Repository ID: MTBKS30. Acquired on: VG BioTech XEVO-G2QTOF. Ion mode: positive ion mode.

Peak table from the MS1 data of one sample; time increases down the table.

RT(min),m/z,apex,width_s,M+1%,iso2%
7.81,158.004,1.5e2,5,-,-
7.81,160.096,1.1e2,3,-,-
7.82,147.931,1.4e2,2,-,-
7.82,169.978,2.2e2,3,-,-
7.82,153.130,1.2e2,6,-,-
7.83,188.955,1.8e2,3,-,-
7.86,148.058,1.4e2,4,-,-
7.86,90.503,3.5e2,4,-,-
7.86,154.964,1.5e2,2,-,-
7.86,224.166,3.3e2,4,-,-
7.86,281.247,3.0e2,5,-,-
7.86,89.505,1.4e2,4,-,-
7.86,153.125,1.2e2,3,-,-
7.87,112.520,2.2e2,4,-,-
7.87,181.161,1.7e2,2,-,-
7.87,128.106,1.3e2,6,-,-
7.87,182.961,1.1e2,2,-,-
7.87,90.509,2.0e2,3,-,-
7.87,142.120,1.8e2,4,-,-
7.88,94.045,1.4e2,5,-,-
7.88,224.162,3.2e2,6,-,-
7.89,295.225,1.9e2,2,-,-
7.89,213.187,2.1e2,3,-,-
7.89,295.228,1.5e2,2,-,-
7.89,110.019,3.1e2,1,-,-
7.89,153.127,1.7e2,2,-,-
7.89,223.985,1.5e2,3,-,-
7.90,147.933,1.6e2,2,-,-
7.90,128.949,1.6e2,2,-,-
7.91,111.519,2.8e2,2,-,-
7.91,281.252,3.0e2,2,-,-
7.91,199.168,1.3e2,9,-,-
7.91,148.063,1.3e2,1,-,-
7.91,279.232,1.2e2,4,-,-
7.92,199.172,1.3e2,6,-,-
7.93,281.242,1.9e2,2,-,-
7.93,190.956,1.4e2,2,-,-
7.93,131.532,1.3e2,4,-,-
7.93,163.041,2.0e2,4,-,-
7.93,279.227,2.0e2,2,-,-
7.94,113.019,2.0e2,1,-,-
7.94,142.121,1.7e2,1,-,-
7.94,94.044,1.5e2,1,-,-
7.94,184.989,2.3e2,1,-,-
7.94,147.930,1.2e2,2,-,-
7.95,156.988,1.8e2,3,-,-
7.95,295.218,1.5e2,1,-,-
7.95,149.934,1.2e2,2,-,-
7.95,90.502,1.9e2,1,-,-
7.95,227.197,1.3e2,2,-,-
7.96,188.959,1.7e2,3,-,-
7.96,130.050,1.4e2,7,-,-
7.97,284.910,1.7e2,2,-,-
7.97,269.208,1.5e2,2,-,-
7.97,337.211,1.2e2,6,-,-
7.97,295.225,1.2e2,3,-,-
7.98,130.048,1.7e2,2,-,-
7.99,91.503,2.0e2,1,-,-
7.99,112.516,2.3e2,4,-,-
7.99,281.241,1.8e2,2,-,-
7.99,158.004,1.7e2,2,-,-
7.99,141.984,1.6e2,9,-,-
7.99,251.207,1.3e2,4,-,-
7.99,110.020,3.6e2,2,-,-
7.99,182.961,1.9e2,2,-,-
7.99,148.060,1.7e2,5,-,-
7.99,158.984,1.5e2,3,-,-
8.00,156.991,2.1e2,1,-,-
8.00,251.204,1.8e2,4,-,-
8.00,282.250,1.6e2,4,-,-
8.01,102.033,1.8e2,4,-,-
8.01,153.127,1.8e2,5,-,-
8.01,165.982,1.6e2,4,-,-
8.01,269.215,1.1e2,2,-,-
8.03,131.536,1.1e2,3,-,-
8.03,184.988,3.4e2,3,-,-
8.03,297.243,1.5e2,3,-,-
8.04,158.957,3.3e2,3,-,-
8.05,199.168,1.5e2,5,-,-
8.05,149.930,1.9e2,3,-,-
8.05,190.956,2.7e2,4,-,-
8.06,223.983,2.0e2,2,-,-
8.06,142.125,1.2e2,3,-,-
8.06,139.988,2.8e2,3,-,-
8.06,186.958,1.8e2,6,-,-
8.06,449.105,1.2e2,6,-,-
8.07,111.520,3.1e2,2,-,-
8.07,91.504,2.4e2,2,-,-
8.07,90.508,2.2e2,1,-,-
8.07,171.152,1.4e2,2,-,-
8.07,142.122,2.2e2,4,-,-
8.07,147.932,1.9e2,2,-,-
8.07,295.224,1.6e2,4,-,-
8.07,184.082,1.4e2,1,-,-
8.07,251.203,1.3e2,2,-,-
8.07,547.213,1.2e2,2,-,-
8.07,431.221,1.1e2,1,-,-
8.08,112.518,2.6e2,4,-,-
8.08,213.188,1.3e2,6,-,-
8.08,297.246,1.2e2,3,-,-
8.08,211.168,1.1e2,3,-,-
8.08,128.951,1.6e2,6,-,-
8.09,90.506,3.6e2,11,-,-
8.09,227.201,1.2e2,2,-,-
8.09,113.016,2.1e2,2,-,-
8.09,491.246,1.5e2,2,-,-
8.09,129.123,2.3e2,1,-,-
8.09,156.995,1.8e2,3,-,-
8.09,199.167,1.1e2,3,-,-
8.10,167.141,1.6e2,1,-,-
8.10,160.982,1.3e2,3,-,-
8.10,130.049,1.6e2,4,-,-
8.10,148.056,1.5e2,1,-,-
8.11,129.126,2.8e2,3,-,-
8.11,130.965,1.6e2,1,-,-
8.11,182.961,1.4e2,2,-,-
8.11,176.093,1.1e2,2,-,-
8.11,130.052,1.8e2,2,-,-
8.11,165.981,1.5e2,1,-,-
8.11,91.502,1.5e2,2,-,-
8.11,139.985,3.5e2,1,-,-
8.11,190.954,1.9e2,1,-,-
8.11,227.198,1.3e2,1,-,-
8.11,184.087,1.1e2,1,-,-
8.12,147.928,1.7e2,3,-,-
8.12,251.191,1.4e2,3,-,-
8.13,279.231,2.6e2,1,-,-
8.13,182.959,1.8e2,6,-,-
8.13,269.208,1.7e2,2,-,-
8.13,224.170,1.5e2,1,-,-
8.13,188.957,1.8e2,1,-,-
8.13,295.228,1.8e2,2,-,-
8.13,139.988,3.1e2,1,-,-
8.13,171.148,1.5e2,6,-,-
8.14,186.983,1.6e2,2,-,-
8.14,199.165,1.3e2,1,-,-
8.15,141.981,2.2e2,3,-,-
8.15,153.129,1.2e2,2,-,-
8.15,163.036,1.5e2,1,-,-
8.15,94.044,1.3e2,6,-,-
8.16,387.188,1.3e2,4,-,-
8.17,90.503,2.5e2,5,-,-
8.17,81.069,1.5e2,3,-,-
8.17,165.986,1.3e2,1,-,-
8.17,158.000,1.1e2,3,-,-
8.17,281.243,2.2e2,2,-,-
8.17,251.200,1.6e2,4,-,-
8.17,160.096,1.6e2,5,-,-
8.17,295.228,2.1e2,5,-,-
8.17,279.235,1.7e2,4,-,-
8.18,142.123,1.9e2,5,-,-
8.18,147.074,1.2e2,3,-,-
8.20,139.986,3.0e2,7,-,-
8.20,113.016,2.7e2,3,-,-
8.20,131.532,1.6e2,3,-,-
8.20,335.196,1.5e2,3,-,-
8.21,90.510,2.1e2,2,-,-
8.21,91.505,2.0e2,5,-,-
8.21,140.991,1.3e2,2,-,-
8.21,169.980,1.3e2,3,-,-
8.21,128.104,1.1e2,3,-,-
8.21,139.991,2.1e2,2,-,-
8.22,190.958,2.1e2,1,-,-
8.22,149.929,1.6e2,2,-,-
8.22,223.990,2.0e2,4,-,-
8.22,112.520,2.0e2,5,-,-
8.22,213.182,1.3e2,1,-,-
8.23,281.248,3.1e2,3,-,-
8.24,163.039,3.2e2,4,-,-
8.24,130.052,2.1e2,3,-,-
8.24,224.167,2.6e2,2,-,-
8.25,199.172,1.8e2,2,-,-
8.25,325.177,1.2e2,1,-,-
8.25,184.988,3.2e2,3,-,-
8.25,91.503,2.4e2,1,-,-
8.25,169.976,1.2e2,1,-,-
8.25,130.049,2.5e2,3,-,-
8.25,113.016,2.1e2,2,-,-
8.26,185.153,1.4e2,3,-,-
8.26,213.182,1.6e2,1,-,-
8.26,149.130,1.2e2,5,-,-
8.27,186.982,2.5e2,8,-,-
8.27,281.253,2.4e2,2,-,-
8.28,297.243,2.3e2,1,-,-
8.28,140.996,1.4e2,8,-,-
8.29,102.033,1.3e2,1,-,-
8.29,269.217,1.1e2,1,-,-
8.30,279.229,2.6e2,3,-,-
8.30,140.997,1.7e2,3,-,-
8.30,89.505,1.2e2,1,-,-
8.30,165.984,1.2e2,4,-,-
8.31,111.116,2.7e2,3,-,-
8.31,195.990,1.3e2,3,-,-
8.31,101.070,1.1e2,6,-,-
8.31,163.041,3.0e2,4,-,-
8.31,112.522,1.2e2,1,-,-
8.31,199.169,3.5e2,3,-,-
8.31,223.991,1.4e2,3,-,-
8.31,335.199,1.4e2,2,-,-
8.32,142.122,2.9e2,3,-,-
8.32,141.983,1.8e2,5,-,-
8.32,224.170,1.4e2,2,-,-
8.32,160.094,1.4e2,1,-,-
8.33,147.932,1.6e2,6,-,-
8.33,153.127,1.6e2,6,-,-
8.34,158.000,1.5e2,2,-,-
8.34,186.987,1.2e2,1,-,-
8.35,224.162,3.4e2,7,-,-
8.35,281.249,2.8e2,3,-,-
8.35,279.232,3.0e2,5,-,-
8.35,110.020,2.9e2,7,-,-
8.35,101.070,1.1e2,6,-,-
8.35,112.517,1.8e2,5,-,-
8.35,171.141,1.2e2,2,-,-
8.38,188.958,1.4e2,5,-,-
8.39,156.989,2.6e2,3,-,-
8.39,91.505,1.7e2,4,-,-
8.39,169.977,1.2e2,6,-,-
8.39,223.989,1.6e2,6,-,-
8.39,182.985,1.2e2,3,-,-
8.39,90.507,3.3e2,1,-,-
8.39,335.203,1.7e2,4,-,-
8.40,199.170,1.5e2,2,-,-
8.40,186.954,1.3e2,5,-,-
8.40,130.049,2.3e2,4,-,-
8.41,158.960,3.2e2,3,-,-
8.41,131.534,1.5e2,4,-,-
8.41,213.183,1.3e2,1,-,-
8.41,251.198,2.1e2,1,-,-
8.41,140.993,1.4e2,1,-,-
8.41,171.141,1.2e2,2,-,-
8.41,182.965,1.2e2,1,-,-
8.42,224.165,3.6e2,5,-,-
8.42,149.931,2.3e2,3,-,-
8.42,190.954,1.3e2,1,-,-
8.43,102.033,1.3e2,3,-,-
8.43,128.948,1.3e2,2,-,-
8.43,293.216,1.1e2,1,-,-
8.43,91.502,3.3e2,1,-,-
8.43,213.188,1.4e2,3,-,-
8.43,163.037,2.8e2,3,-,-
8.43,186.982,2.1e2,3,-,-
8.43,156.990,2.0e2,2,-,-
8.43,199.164,1.2e2,2,-,-
8.44,279.233,3.4e2,6,-,-
8.44,165.984,1.3e2,2,-,-
8.44,110.018,2.0e2,2,-,-
8.44,140.992,1.5e2,2,-,-
8.45,224.168,2.9e2,3,-,-
8.45,148.061,2.4e2,1,-,-
8.45,295.228,1.3e2,2,-,-
8.45,171.151,1.7e2,1,-,-
8.45,190.960,1.6e2,2,-,-
8.45,188.955,1.2e2,3,-,-
8.46,130.046,1.9e2,3,-,-
8.47,147.931,1.8e2,3,-,-
8.47,156.993,1.3e2,1,-,-
8.47,101.069,1.1e2,4,-,-
8.47,186.977,2.9e2,1,-,-
8.47,102.034,1.3e2,2,-,-
8.47,132.530,1.2e2,6,-,-
8.47,199.168,1.2e2,3,-,-
8.48,113.013,1.2e2,2,-,-
8.49,195.993,1.9e2,1,-,-
8.49,213.185,1.8e2,1,-,-
8.49,178.992,1.3e2,1,-,-
8.50,158.960,3.3e2,2,-,-
8.50,112.518,2.5e2,5,-,-
8.50,142.992,1.1e2,4,-,-
8.50,381.079,1.4e2,2,-,-
8.51,158.963,3.0e2,1,-,-
8.51,131.536,1.3e2,2,-,-
8.51,281.244,2.4e2,6,-,-
8.52,281.252,2.2e2,3,-,-
8.52,171.144,1.4e2,3,-,-
8.55,90.503,3.6e2,3,-,-
8.55,182.963,1.2e2,3,-,-
8.55,297.244,3.1e2,6,-,-
8.55,223.989,1.8e2,6,-,-
8.56,564.409,1.6e2,4,-,-
8.56,565.411,1.4e2,2,-,-
8.56,177.161,1.2e2,3,-,-
8.57,381.086,1.9e2,2,-,-
8.57,158.961,3.2e2,3,-,-
8.57,94.045,1.3e2,4,-,-
8.57,284.913,1.1e2,2,-,-
8.58,142.124,2.3e2,4,-,-
8.58,141.984,2.0e2,1,-,-
8.58,141.977,1.3e2,2,-,-
8.59,91.503,2.9e2,2,-,-
8.59,251.201,1.7e2,4,-,-
8.59,131.533,1.4e2,6,-,-
8.59,163.039,2.0e2,6,-,-
8.59,353.267,1.3e2,2,-,-
8.59,156.989,3.4e2,3,-,-
8.59,186.958,1.6e2,2,-,-
8.59,160.096,1.2e2,4,-,-
8.60,223.991,2.7e2,4,-,-
8.60,140.995,2.6e2,1,-,-
8.60,85.077,1.4e2,1,-,-
8.60,186.974,1.3e2,2,-,-
8.61,281.252,1.6e2,2,-,-
8.61,140.991,1.6e2,2,-,-
8.62,293.210,2.5e2,4,-,-
8.62,111.518,2.2e2,2,-,-
8.63,294.217,1.4e2,1,-,-
8.63,176.091,1.4e2,2,-,-
8.63,131.531,1.4e2,3,-,-
8.63,251.196,1.2e2,4,-,-
8.63,188.956,1.9e2,8,-,-
8.63,281.241,1.7e2,2,-,-
8.63,186.953,1.6e2,3,-,-
8.63,564.401,1.2e2,2,-,-
8.64,297.244,1.7e2,2,-,-
8.64,275.197,1.5e2,4,-,-
8.64,195.994,1.3e2,4,-,-
8.64,182.960,1.1e2,3,-,-
8.65,199.172,1.5e2,2,-,-
8.65,186.979,3.1e2,10,-,-
8.65,112.518,2.1e2,3,-,-
8.65,165.983,1.4e2,2,-,-
8.65,102.034,1.3e2,2,-,-
8.65,130.050,2.5e2,2,-,-
8.65,199.166,1.7e2,4,-,-
8.65,132.532,1.5e2,1,-,-
8.66,163.042,1.9e2,1,-,-
8.66,154.988,1.4e2,1,-,-
8.66,156.995,1.3e2,2,-,-
8.66,176.093,1.2e2,3,-,-
8.66,224.165,3.6e2,6,-,-
8.66,297.240,1.7e2,1,-,-
8.66,225.185,1.2e2,1,-,-
8.66,114.017,1.1e2,2,-,-
8.66,353.208,1.5e2,2,-,-
8.66,91.507,1.3e2,2,-,-
8.67,293.213,2.4e2,1,-,-
8.68,130.049,2.4e2,4,-,-
8.68,227.200,1.3e2,6,-,-
8.68,142.121,2.2e2,1,-,-
8.69,297.244,1.8e2,1,-,-
8.70,113.019,2.0e2,3,-,-
8.70,148.062,1.6e2,6,-,-
8.70,281.248,3.2e2,6,-,-
8.70,147.931,1.8e2,5,-,-
8.70,169.976,1.5e2,3,-,-
8.70,153.127,1.4e2,6,-,-
8.73,113.017,3.1e2,3,-,-
8.73,186.983,2.4e2,2,-,-
8.73,128.950,1.2e2,3,-,-
8.73,128.105,1.4e2,3,-,-
8.74,131.533,1.8e2,3,-,-
8.74,188.957,2.0e2,3,-,-
8.74,113.012,1.8e2,3,-,-
8.74,143.956,1.3e2,4,-,-
8.75,223.988,2.4e2,1,-,-
8.75,225.166,1.2e2,3,-,-
8.75,335.204,1.6e2,2,-,-
8.75,353.206,1.5e2,2,-,-
8.76,102.033,1.6e2,3,-,-
8.76,99.513,1.2e2,4,-,-
8.76,142.119,1.7e2,3,-,-
8.76,297.250,1.6e2,2,-,-
8.77,355.109,1.2e2,1,-,-
8.77,91.504,2.8e2,2,-,-
8.77,142.124,2.2e2,2,-,-
8.77,188.960,1.8e2,2,-,-
8.77,94.045,1.4e2,1,-,-
8.77,227.201,1.3e2,3,-,-
8.77,186.955,1.3e2,1,-,-
8.78,169.977,1.5e2,5,-,-
8.78,113.018,1.9e2,1,-,-
8.79,112.517,2.4e2,10,-,-
8.79,147.932,1.8e2,4,-,-
8.79,335.198,1.7e2,4,-,-
8.79,195.995,1.5e2,2,-,-
8.80,163.038,2.7e2,9,-,-
8.80,112.520,2.0e2,1,-,-
8.80,251.200,1.1e2,3,-,-
8.80,126.971,1.3e2,2,-,-
8.80,297.239,2.3e2,3,-,-
8.80,199.170,1.5e2,1,-,-
8.80,165.980,1.2e2,2,-,-
8.80,182.960,1.1e2,7,-,-
8.81,281.252,2.5e2,3,-,-
8.81,110.019,2.3e2,2,-,-
8.81,85.075,1.2e2,3,-,-
8.82,128.109,1.3e2,2,-,-
8.82,141.981,1.8e2,3,-,-
8.82,141.984,1.9e2,2,-,-
8.82,148.062,1.4e2,1,-,-
8.83,91.008,1.2e2,4,-,-
8.83,223.989,2.3e2,2,-,-
8.84,153.125,1.4e2,2,-,-
8.84,149.928,1.3e2,3,-,-
8.84,190.956,1.2e2,3,-,-
8.85,140.996,2.2e2,3,-,-
8.85,94.045,1.8e2,2,-,-
8.85,188.954,1.7e2,2,-,-
8.85,297.245,2.3e2,6,-,-
8.85,169.982,1.2e2,1,-,-
